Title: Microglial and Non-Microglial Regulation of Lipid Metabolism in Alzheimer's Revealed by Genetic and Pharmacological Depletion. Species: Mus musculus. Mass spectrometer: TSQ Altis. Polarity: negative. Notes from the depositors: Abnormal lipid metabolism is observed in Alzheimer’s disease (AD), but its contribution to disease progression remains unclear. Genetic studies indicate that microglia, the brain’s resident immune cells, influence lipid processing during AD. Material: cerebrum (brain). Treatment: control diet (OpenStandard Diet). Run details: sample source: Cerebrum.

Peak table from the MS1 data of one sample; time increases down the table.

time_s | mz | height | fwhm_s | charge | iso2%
2 | 958.6 | 1.2e4 | 7 | - | -
2 | 732.9 | 1.2e4 | 4 | - | -
2 | 517.0 | 1.2e4 | 4 | - | -
2 | 610.5 | 5.9e3 | 4 | - | -
3 | 941.1 | 1.5e4 | 8 | - | -
3 | 518.7 | 9.3e3 | 8 | - | -
3 | 904.0 | 9.1e3 | 7 | - | -
3 | 962.6 | 8.9e3 | 5 | - | -
3 | 868.4 | 3.8e3 | 7 | - | -
4 | 794.7 | 3.6e4 | 5 | - | -
4 | 614.9 | 1.4e4 | 7 | - | -
4 | 839.2 | 1.1e4 | 7 | - | -
4 | 539.3 | 9.3e3 | 7 | - | -
4 | 696.0 | 8.9e3 | 6 | - | -
4 | 929.9 | 7.6e3 | 7 | - | -
4 | 828.4 | 7.0e3 | 3 | - | -
5 | 790.2 | 1.8e4 | 6 | - | -
5 | 758.0 | 1.3e4 | 4 | - | -
5 | 811.4 | 1.2e4 | 5 | - | -
5 | 872.9 | 1.2e4 | 6 | - | -
5 | 623.2 | 1.1e4 | 3 | - | -
5 | 640.3 | 1.0e4 | 6 | - | -
5 | 998.2 | 9.3e3 | 6 | - | -
5 | 579.1 | 9.1e3 | 5 | - | -
5 | 892.8 | 8.1e3 | 8 | - | -
5 | 591.1 | 6.8e3 | 5 | - | -
5 | 670.7 | 5.4e3 | 3 | - | -
6 | 796.7 | 1.8e4 | 6 | - | -
6 | 898.5 | 1.6e4 | 7 | - | -
6 | 571.0 | 1.5e4 | 6 | - | -
6 | 705.1 | 1.4e4 | 11 | - | -
6 | 661.7 | 1.4e4 | 4 | - | -
6 | 765.6 | 1.3e4 | 3 | - | -
6 | 955.2 | 9.9e3 | 5 | - | -
6 | 934.2 | 9.9e3 | 4 | - | -
6 | 949.3 | 8.4e3 | 4 | - | -
6 | 946.5 | 5.2e3 | 8 | - | -
7 | 943.9 | 1.5e4 | 10 | - | -
7 | 968.7 | 1.3e4 | 6 | - | -
7 | 913.9 | 1.0e4 | 8 | - | -
7 | 534.8 | 1.0e4 | 9 | - | -
7 | 552.5 | 9.9e3 | 9 | - | -
7 | 735.9 | 8.2e3 | 5 | - | -
7 | 522.6 | 8.1e3 | 8 | - | -
7 | 871.5 | 8.0e3 | 7 | - | -
7 | 815.2 | 6.7e3 | 7 | - | -
7 | 994.7 | 6.5e3 | 7 | - | -
7 | 583.8 | 6.3e3 | 5 | - | -
7 | 517.6 | 4.6e3 | 6 | - | -
8 | 541.8 | 1.5e4 | 8 | - | -
8 | 901.7 | 1.5e4 | 11 | - | -
8 | 822.7 | 1.4e4 | 12 | 1 | -
8 | 585.7 | 1.2e4 | 5 | - | -
8 | 862.5 | 1.0e4 | 4 | - | -
8 | 691.1 | 1.0e4 | 15 | - | -
8 | 899.0 | 1.0e4 | 6 | - | -
8 | 829.1 | 9.8e3 | 9 | - | -
8 | 982.5 | 9.7e3 | 8 | - | -
8 | 627.8 | 9.2e3 | 6 | - | -
8 | 869.3 | 9.0e3 | 7 | - | -
8 | 699.2 | 8.9e3 | 3 | - | -
8 | 612.0 | 8.1e3 | 8 | - | -
8 | 510.8 | 7.2e3 | 12 | - | -
8 | 690.0 | 6.8e3 | 10 | - | -
9 | 841.5 | 1.7e4 | 7 | 1 | -
9 | 922.0 | 1.6e4 | 4 | - | -
9 | 750.8 | 1.6e4 | 7 | - | -
9 | 864.0 | 1.6e4 | 12 | - | -
9 | 533.9 | 1.3e4 | 5 | - | -
9 | 934.3 | 1.3e4 | 3 | 1 | -
9 | 916.0 | 1.1e4 | 8 | - | -
9 | 726.2 | 1.0e4 | 6 | - | -
9 | 543.0 | 9.3e3 | 7 | - | -
9 | 540.4 | 7.4e3 | 3 | - | -
9 | 506.1 | 6.6e3 | 8 | - | -
9 | 546.0 | 6.0e3 | 8 | - | -
10 | 928.5 | 1.6e4 | 10 | - | -
10 | 893.2 | 1.4e4 | 6 | - | -
10 | 663.7 | 1.3e4 | 7 | - | -
10 | 511.8 | 1.2e4 | 6 | - | -
10 | 876.9 | 1.2e4 | 9 | - | -
10 | 981.8 | 9.6e3 | 9 | - | -
10 | 536.9 | 9.3e3 | 9 | - | -
10 | 500.5 | 8.5e3 | 9 | - | -
10 | 546.5 | 8.4e3 | 5 | - | -
10 | 847.2 | 8.2e3 | 6 | - | -
10 | 516.7 | 7.5e3 | 5 | - | -
10 | 996.9 | 6.0e3 | 5 | - | -
10 | 551.8 | 5.3e3 | 10 | - | -
10 | 565.9 | 3.2e3 | 7 | - | -
11 | 788.3 | 1.9e4 | 9 | - | -
11 | 897.9 | 1.8e4 | 4 | - | -
11 | 862.1 | 1.8e4 | 4 | 1 | -
11 | 888.4 | 1.7e4 | 6 | - | -
11 | 739.8 | 1.5e4 | 6 | - | -
11 | 613.0 | 1.4e4 | 24 | - | -
11 | 617.0 | 1.2e4 | 4 | - | -
11 | 856.1 | 1.2e4 | 11 | - | -
11 | 627.0 | 1.2e4 | 9 | - | -
11 | 727.0 | 1.1e4 | 7 | - | -
